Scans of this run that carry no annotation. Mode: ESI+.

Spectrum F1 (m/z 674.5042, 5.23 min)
strong (>30%): 674.5128 175.1315 117.0905
medium (5-30%): 661.0193 659.3936 658.4857 657.4783 624.7731 610.9387 603.9256 422.5149 417.8302 376.1178 330.9976 249.0038 233.1718 220.8276 140.0656

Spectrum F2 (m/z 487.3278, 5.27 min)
strong (>30%): 487.3222
medium (5-30%): 468.5336 447.2928 442.1789 439.8506 437.1970 419.1475 353.2661 331.2200 315.1344 265.1802 257.1027 190.9686 134.9401
weak (<5%): 373.9213 274.9652 172.9940

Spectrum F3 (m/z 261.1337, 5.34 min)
strong (>30%): 256.0619 241.0423 238.8798 233.2267 219.9715 216.0837 189.9636 179.1428 175.0618 172.9424 166.9337 161.0959 153.0523 124.0847 84.9579

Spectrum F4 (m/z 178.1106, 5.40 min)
strong (>30%): 154.9416 121.0613 119.0446
medium (5-30%): 172.9255

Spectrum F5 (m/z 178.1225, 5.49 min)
strong (>30%): 136.9271 119.0495
medium (5-30%): 169.0063 159.9897 131.0016 116.9691

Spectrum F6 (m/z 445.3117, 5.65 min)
strong (>30%): 443.3067 425.0181 406.8466 385.0873 383.8622 345.1550 344.0259 325.0711 295.1313 290.8344 262.9896 255.1088 206.1087 119.0807
medium (5-30%): 210.9031

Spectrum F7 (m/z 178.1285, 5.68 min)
strong (>30%): 158.9597 119.0492 91.0545
medium (5-30%): 137.9634

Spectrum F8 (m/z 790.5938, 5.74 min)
strong (>30%): 790.5988 787.3931 765.0240 760.9321 741.9825 736.5939 728.8981 583.9263 578.1087 531.0409 527.6132 483.3492 330.9402 208.9597 195.0194 145.0860 117.0885 107.0823

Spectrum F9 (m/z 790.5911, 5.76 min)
strong (>30%): 790.5957 713.3735 502.5727 233.1710 117.0891
medium (5-30%): 746.9947 736.4312 730.0062 679.0412 555.0585 547.0762 545.3586 539.0127 493.1131 269.1726 238.0003 211.0265 175.1281

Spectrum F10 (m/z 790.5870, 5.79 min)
strong (>30%): 790.5950
medium (5-30%): 773.5713 709.3516 693.4797 671.0556 601.1409 547.0258 427.1228 382.3004 351.2938 333.0598 331.2118 298.1688 233.1741 210.0736 117.0879 99.0780 89.0573

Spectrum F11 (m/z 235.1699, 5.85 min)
strong (>30%): 235.1720
medium (5-30%): 211.9201 198.9050 179.1048

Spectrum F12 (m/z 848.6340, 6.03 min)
strong (>30%): 848.6382 845.4771 164.9209 117.0921
medium (5-30%): 845.0308 831.6156 811.5705 782.9103 709.8241 668.0281 656.1440 333.0421 291.2224 209.1294 176.1352 118.0950 116.9226 99.0785

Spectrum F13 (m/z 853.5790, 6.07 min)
strong (>30%): 853.5834
medium (5-30%): 845.9888 688.4584 213.0657
weak (<5%): 850.3158 849.6737 837.5475 774.9808 644.0236 616.9039 614.0327 459.3644 457.1483 430.7749 390.2164 290.8702 273.1675 164.0105

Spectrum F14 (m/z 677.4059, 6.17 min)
strong (>30%): 677.4028
medium (5-30%): 674.4427 673.4722 658.4781 611.3283 355.2390 275.1216 200.1273
weak (<5%): 673.9909 671.6904 640.9839 632.3866 527.3073 525.0931 381.2550 353.9660 321.0142

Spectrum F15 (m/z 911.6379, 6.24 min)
strong (>30%): 911.6253
medium (5-30%): 907.6592 836.8466 806.5386 731.3823 728.2761 608.0017 357.1862 330.9734 237.1365 215.0982 195.0410 183.1159 169.1018 145.0930 145.0183 137.0874 125.0595

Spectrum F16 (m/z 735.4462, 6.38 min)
strong (>30%): 735.4483
medium (5-30%): 732.5166 695.3211 690.4549 689.4470 678.0198 631.4061 438.1979 389.0175 368.2057 259.1644 213.0315 205.1603 177.1130 159.1041 156.9787 98.9844 87.0423

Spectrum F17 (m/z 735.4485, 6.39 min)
strong (>30%): 735.4481
medium (5-30%): 732.4581 713.2529 703.4081 703.2250 699.2910 689.4395 640.9316 632.4108 620.2822 590.9796 541.9572 503.0302 459.2534 452.9296 437.1934 227.2029 128.0634

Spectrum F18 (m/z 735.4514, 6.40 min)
strong (>30%): 735.4501
medium (5-30%): 733.5853 732.4816 631.4101 417.2642 401.4359 87.0418
weak (<5%): 732.5076 702.6060 692.0286 690.4610 690.3132 677.3854 589.3595 588.8658 437.8542 340.3239 303.8759

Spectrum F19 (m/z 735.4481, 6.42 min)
strong (>30%): 735.4484
medium (5-30%): 732.4788 730.3154 689.4495 633.3853 548.1571 487.0283 402.3279 277.0862
weak (<5%): 631.3572 591.5338 585.3901 585.2131 551.0007 543.2241 459.2834 400.2383 375.2488

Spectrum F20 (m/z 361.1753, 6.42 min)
strong (>30%): 359.2587 341.2480 319.1952 316.2431 295.8364 283.7936 253.1221 229.1030 175.0853 133.0070 85.0245

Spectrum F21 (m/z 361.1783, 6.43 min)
strong (>30%): 361.1786
medium (5-30%): 353.9522 353.2043 342.9501 341.2451 336.8985 327.2648 326.7785 302.9705 191.8324 133.0246
weak (<5%): 359.2355 297.7949

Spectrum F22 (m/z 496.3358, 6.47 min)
strong (>30%): 494.5662 492.8609 457.3463 427.8333 393.0853 375.1761 367.2761 265.0761 263.1919 250.8524 205.1104 175.1286 122.0828

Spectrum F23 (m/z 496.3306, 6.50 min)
strong (>30%): 496.3285
medium (5-30%): 493.5066 493.3126 466.0094 420.7462 398.9303 389.2516 337.1841 308.1288 273.1778 242.2887 238.0178 186.0112 171.0048 133.1006 124.9802 117.0906

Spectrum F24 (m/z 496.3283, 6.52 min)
strong (>30%): 496.3293
medium (5-30%): 494.5715 494.2733 494.2333 478.2433 464.8289 454.8683 452.5455 431.1511 385.8091 377.9787 233.7862 233.1794 205.1911 185.0494 181.1129 117.0940 86.0551

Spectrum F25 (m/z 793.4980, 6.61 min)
strong (>30%): 793.4880
medium (5-30%): 789.5340 780.4766 748.5004 747.4814 625.4349 623.0538 499.0489 449.1553 177.1127 142.0254 123.0993 87.0408
weak (<5%): 735.4711 568.2959 383.2310 375.1109 175.1420

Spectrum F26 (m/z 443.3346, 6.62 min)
strong (>30%): 443.3357
medium (5-30%): 417.2145 239.0522 214.9314 149.0480 145.0884 109.1015

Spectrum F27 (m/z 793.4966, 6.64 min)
strong (>30%): 793.4972
medium (5-30%): 790.5869 748.4963 747.4834 195.0061
weak (<5%): 791.0643 789.5419 771.0626 749.4962 713.9906 679.2995 367.2648 242.2837 229.1002 229.0218 88.0406 87.0464 80.0527

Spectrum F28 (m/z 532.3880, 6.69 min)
strong (>30%): 532.3890 146.0954
medium (5-30%): 529.8477 499.2674 488.3251 475.8504 409.8552 398.3583 346.7870 251.0531 162.9968 159.9060 135.0802 128.9189 80.9450

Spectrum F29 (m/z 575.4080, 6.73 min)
strong (>30%): 575.4133
medium (5-30%): 573.3747 573.3207 557.0086 499.0420 477.3911 371.1562 257.1246 242.2849 219.0265 195.0815
weak (<5%): 572.4829 327.1548

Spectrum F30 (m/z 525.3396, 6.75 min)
strong (>30%): 525.3473
medium (5-30%): 522.5237 510.4207 509.3914 491.3077 325.8741 272.8306 268.9503 242.2787 231.2025 186.1225 142.0321 133.0855

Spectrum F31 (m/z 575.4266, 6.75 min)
strong (>30%): 573.4958 573.3583 572.9407 572.4556 560.1620 551.3688 501.9092 492.9898 440.2014 404.7818 254.8174 253.0920 242.2841 182.1549 177.1101

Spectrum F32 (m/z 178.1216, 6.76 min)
strong (>30%): 178.1239
medium (5-30%): 134.0277 119.0489 116.9992

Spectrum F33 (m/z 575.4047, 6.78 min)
strong (>30%): 573.3978 572.4695 541.5255 427.2546 383.6983 259.1311 242.2829 173.0762

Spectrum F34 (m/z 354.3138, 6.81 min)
strong (>30%): 332.2977 331.2964 316.8848 313.2936 290.8863 259.1385 255.1332 232.2090 230.1393 159.1197 107.0851 99.0252 97.1004 87.0225
medium (5-30%): 295.2299 286.9569 250.8641 125.1308

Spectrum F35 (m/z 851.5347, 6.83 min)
strong (>30%): 851.5330
medium (5-30%): 848.5682 806.5482 805.5099 795.5786 669.0208 483.2922 321.8443 224.1355 121.0649 87.0418
weak (<5%): 849.5916 848.6333 691.3094 653.2134 485.3191 404.3376 348.0341

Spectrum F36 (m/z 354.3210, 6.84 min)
strong (>30%): 354.3195 338.3496 335.1795 332.3138 331.3020 313.2864 113.0777 99.0890 99.0634
medium (5-30%): 336.2795 329.7352 314.2948 230.1339 119.0714 75.0253

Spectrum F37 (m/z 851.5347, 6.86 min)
strong (>30%): 851.5377
medium (5-30%): 847.5825 806.5352 805.5414
weak (<5%): 849.6119 849.0424 848.5696 843.1254 791.7855 554.3327 463.3378 459.3007 454.0417 437.1996 367.2039 316.1972 224.2384 143.0050

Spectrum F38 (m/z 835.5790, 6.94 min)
strong (>30%): 835.5797
medium (5-30%): 823.6672 794.9699 792.6498 765.9774 720.2463 685.5672 663.9070 586.6270 551.1693 503.3151 490.9597 453.7209 321.2226 299.2587 216.0252 159.0386

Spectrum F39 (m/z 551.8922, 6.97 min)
strong (>30%): 549.2388 534.4733 433.2597 377.3335 350.3090 314.1417 244.1658 240.8881 186.1270 175.1337 170.1510 156.1383 147.1145 124.0849 100.0811

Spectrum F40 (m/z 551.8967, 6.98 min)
strong (>30%): 549.3893 493.3557 489.3817 447.2938 443.7716 433.2552 429.2874 421.2096 390.2589 373.2086 372.9577 371.2411 355.2458 257.8571 120.0753 117.0909

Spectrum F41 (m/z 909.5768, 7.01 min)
strong (>30%): 909.5751
medium (5-30%): 864.2856 863.5779 851.5342 768.9971 766.0552 633.5310 551.6019 545.3674 485.7727 445.2681 365.1070 357.2470 312.9856 305.2520 280.9803 182.0749 87.0421

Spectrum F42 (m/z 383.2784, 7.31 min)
strong (>30%): 383.2751
medium (5-30%): 381.3260 381.2724 381.1957 359.8176 322.2214 319.2930 140.9553 111.0795 109.0979 109.0395 83.0833

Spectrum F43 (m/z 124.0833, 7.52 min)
strong (>30%): 124.0868
medium (5-30%): 115.9654

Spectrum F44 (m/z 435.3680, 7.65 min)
strong (>30%): 98.9840
medium (5-30%): 363.1279 265.1602
weak (<5%): 433.3689 433.2402 268.0782 265.9700

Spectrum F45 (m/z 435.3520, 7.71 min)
strong (>30%): 98.9834
medium (5-30%): 433.2972 419.8189 381.6624 267.1674 247.8402 161.0551 156.9970 156.9288 151.1132 124.0835 116.9960 80.9758
weak (<5%): 270.1208 262.8321 180.9780

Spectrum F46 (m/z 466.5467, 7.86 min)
strong (>30%): 464.5358 464.4472 449.1096 418.7461 399.1278 356.0698 343.8989 300.0613 299.0603 298.0793 228.1985 225.0475 173.1283 164.9209 162.9079 161.1179

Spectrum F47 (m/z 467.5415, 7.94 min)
strong (>30%): 467.5393
medium (5-30%): 302.8441 290.1739 240.2366 223.0640 215.2628 207.0298 101.0550

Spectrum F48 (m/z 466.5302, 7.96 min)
strong (>30%): 466.5366
medium (5-30%): 446.3900 437.7574 385.2957 314.2580 309.9641 270.2514 263.0292 243.1038 241.0827 239.9615 239.1434 227.1861 212.1918 211.0099 207.0387 133.0890

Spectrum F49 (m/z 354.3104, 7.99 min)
strong (>30%): 354.3156 331.3057 313.2921
medium (5-30%): 332.3026 331.0883 315.2806 313.2489 310.3024 310.2672 281.2916 257.2377 147.0845 145.0913 131.0990 129.0759 119.0536 99.0604 79.0174

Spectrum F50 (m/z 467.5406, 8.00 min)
strong (>30%): 467.5438 175.1177
medium (5-30%): 465.5309 426.3557 414.3755 105.0700

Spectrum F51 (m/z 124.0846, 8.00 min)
strong (>30%): 124.0850
medium (5-30%): 123.9521 123.0828

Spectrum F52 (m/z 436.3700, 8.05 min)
strong (>30%): 98.9834
weak (<5%): 434.2885 421.3416 370.1505 297.2056 269.0351 268.1696 207.2097 194.9923 183.1747 175.1492 157.1131 156.0000 116.9952 85.0609

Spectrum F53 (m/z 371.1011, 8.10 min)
strong (>30%): 356.0725 355.0708 266.9985
medium (5-30%): 371.1012 369.2345 357.0689 355.0217 299.0653 285.0053 282.0533 281.0528 279.9804 268.9749 251.9698 241.1691 167.0542 149.0429 91.0560

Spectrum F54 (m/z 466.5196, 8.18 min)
strong (>30%): 440.9174 300.0522 257.0663 237.7331 223.0604 216.1061 201.1615 177.1184 127.1546

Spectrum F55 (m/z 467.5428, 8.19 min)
strong (>30%): 467.5412
medium (5-30%): 465.3004 465.1772 453.8634 452.4123 419.1689 411.2627 366.3795 242.2465 225.0653 213.0876 164.9133 95.0802 93.0712 79.0541

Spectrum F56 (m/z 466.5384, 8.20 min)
strong (>30%): 464.4350 460.1709 448.2831 342.7363 340.7812 298.0852 287.1519 280.7927 270.3167 267.2868 111.1155

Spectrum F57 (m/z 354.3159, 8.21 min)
strong (>30%): 331.3048 313.2892
medium (5-30%): 333.3191 332.9175 332.3073 296.8759 267.2550 227.1316 197.1311 140.0831 131.0877 101.0404 99.0636 89.0399 85.0495 81.0676 78.0011 77.0042

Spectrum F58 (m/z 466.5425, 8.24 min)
strong (>30%): 464.5012 445.2854 433.7229 312.1977 301.0545 263.0525 133.0798

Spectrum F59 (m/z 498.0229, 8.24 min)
strong (>30%): 495.5657
medium (5-30%): 496.4908 496.3511 494.5805 479.2549 475.4084 360.2806 183.2074 155.0097 123.1122 117.0726 87.0427
weak (<5%): 495.8513 495.3427 495.1817 494.5511 450.1344 146.1025

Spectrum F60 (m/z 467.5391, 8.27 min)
strong (>30%): 467.5358
medium (5-30%): 300.0598 299.0644 298.0894 284.1171 283.1760 283.0454 270.3007 227.0377 225.0648 223.0585 212.0795 208.9289 201.1588 157.1027 147.1213 104.0683

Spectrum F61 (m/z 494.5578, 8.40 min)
strong (>30%): 492.5563 475.8187 472.7873 435.3618 433.7368 402.2288 367.7073 353.3356 293.2113 285.7121 267.1750 204.0198 162.9042 157.1191 143.0804 111.1137 87.0416

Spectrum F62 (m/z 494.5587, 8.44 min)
strong (>30%): 494.5631
medium (5-30%): 113.1347 98.9852
weak (<5%): 492.5472 492.3757 489.3742 483.5926 483.3907 465.3877 457.3312 439.2952 435.3384 186.0859

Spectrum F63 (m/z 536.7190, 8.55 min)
strong (>30%): 282.2777 175.1328
medium (5-30%): 534.5684 371.2578 363.1892 355.0843 299.3061 299.0581 291.2166 281.2983 270.2635 233.1779 206.1410 193.1957 186.1313 117.0914 99.0764 81.0297

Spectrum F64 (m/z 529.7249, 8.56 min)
strong (>30%): 175.1314 117.0890
medium (5-30%): 511.2006 407.3058 309.2265 233.1755 222.1842 196.1537 185.0016 176.1327 146.1096 137.1016 133.0905 119.0882 115.0741 99.0772 88.0461 87.0415

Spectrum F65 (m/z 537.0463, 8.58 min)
strong (>30%): 282.2787 215.1432 117.0905 87.0408
medium (5-30%): 355.0855 299.3073 299.0591 291.2140 283.2812 244.1732 233.1754 203.1259 187.1291 186.1260 175.1290 133.0806 99.0798 81.0295

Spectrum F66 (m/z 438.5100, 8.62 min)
strong (>30%): 98.9833
medium (5-30%): 420.3385 397.9962 377.2505 319.1554 232.0079 214.2491 208.1736 184.0939 180.9983 179.9756 171.1314 123.1177
weak (<5%): 398.7958 394.4019 240.8448

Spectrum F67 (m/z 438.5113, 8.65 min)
strong (>30%): 438.5079 98.9830
medium (5-30%): 394.4124 287.2226 267.1717 227.2007 158.1273 116.9915 107.0885 98.9618 89.0569
weak (<5%): 411.1288 408.8224 408.0946 317.1738 247.1766 196.1311 145.0615

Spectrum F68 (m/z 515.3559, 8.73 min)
strong (>30%): 515.3513
medium (5-30%): 513.4928 512.6722 512.5073 499.4990 487.3376 470.3221 469.3430 469.3017 385.1989 381.2780 348.1001 256.1443 181.9510 128.9627 99.0793 98.9830 89.0600

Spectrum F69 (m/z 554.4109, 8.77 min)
strong (>30%): 186.1248 175.1337 117.0895 81.0276
medium (5-30%): 551.3561 545.6006 483.3637 313.2795 313.2035 293.2112 291.2122 244.1688 233.1717 221.1601 176.1398 159.1386 157.1035 115.0748

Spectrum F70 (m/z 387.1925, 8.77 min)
strong (>30%): 385.3375 385.2860 385.2353 360.0897 343.8090 341.1962 340.3484 339.3399 229.1173 197.1107 176.9894 167.8621 149.1344 107.0873 97.1012

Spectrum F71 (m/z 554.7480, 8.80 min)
strong (>30%): 291.2176 244.1664 233.1748 215.1462 186.1243 175.1330 117.0909 108.0870
medium (5-30%): 551.6386 327.2053 273.1900 206.1438 204.1543 185.1186 157.1033 137.1043 101.0940 81.0299

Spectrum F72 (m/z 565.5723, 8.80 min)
strong (>30%): 565.5669 310.3093 282.2795
medium (5-30%): 563.3681 563.3304 546.3465 545.3768 537.2606 485.0316 389.2484 311.3089 299.3049 296.9044 296.2906 233.1742 212.0283 175.1324 81.0286

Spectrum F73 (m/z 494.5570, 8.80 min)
strong (>30%): 492.5642 471.8008 466.3820 457.4024 435.2802 424.8170 327.1947 321.1860 311.2934 283.1665 270.3203 229.0016 226.8931 200.0269 180.0033 98.9846 87.0438 83.0834

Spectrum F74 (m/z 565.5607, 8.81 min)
strong (>30%): 565.5677 310.3110 282.2807
medium (5-30%): 563.3715 504.3220 351.2302 311.3145 309.3254 299.3092 284.8215 283.2805 233.1768 184.1638 175.1340 117.0856 115.0754 99.0794 81.0299

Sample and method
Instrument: maXis
Study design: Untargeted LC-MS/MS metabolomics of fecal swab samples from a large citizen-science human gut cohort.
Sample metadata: run type: blank
Title: AmericanGut3K dataset
